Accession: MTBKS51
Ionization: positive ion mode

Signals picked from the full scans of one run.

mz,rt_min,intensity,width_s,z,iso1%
523.827,17.77,5.2e1,8,-,-
438.370,17.77,1.4e2,8,-,-
585.465,17.77,1.4e2,5,-,-
698.577,17.77,1.3e2,12,-,-
491.409,17.77,1.3e2,13,-,-
464.395,17.77,1.2e2,2,-,-
481.424,17.77,1.1e2,13,-,-
499.385,17.77,1.1e2,5,-,-
409.338,17.77,1.1e2,8,-,-
643.535,17.77,1.1e2,3,-,-
411.344,17.77,1.1e2,21,-,-
433.336,17.77,1.0e2,16,-,-
649.610,17.77,9.9e1,4,-,-
688.634,17.77,9.2e1,4,-,-
502.396,17.77,9.2e1,3,-,-
395.328,17.77,8.2e1,4,-,-
616.437,17.77,8.0e1,4,-,-
470.448,17.77,7.9e1,10,-,-
500.387,17.77,7.0e1,2,-,-
381.311,17.77,4.7e1,4,-,-
635.423,17.77,4.6e1,5,-,-
907.226,17.77,4.3e1,2,-,-
507.436,17.78,1.4e2,30,-,-
453.396,17.78,1.1e2,17,-,-
682.590,17.78,1.1e2,4,-,-
703.513,17.78,1.0e2,7,-,-
483.438,17.78,8.4e1,7,-,-
474.376,17.78,7.9e1,6,-,-
733.560,17.78,7.7e1,2,-,-
612.152,17.78,4.2e1,2,-,-
597.481,17.79,1.2e2,4,-,-
726.606,17.79,9.5e1,8,-,-
408.343,17.79,9.5e1,11,-,-
422.352,17.79,9.1e1,10,-,-
322.288,17.79,8.4e1,4,-,-
508.808,17.81,9.9e1,3,-,-
383.776,17.82,1.2e2,3,-,-
104.008,17.82,1.1e2,2,-,-
410.769,17.83,1.2e2,4,-,-
195.992,17.83,6.2e1,3,-,-
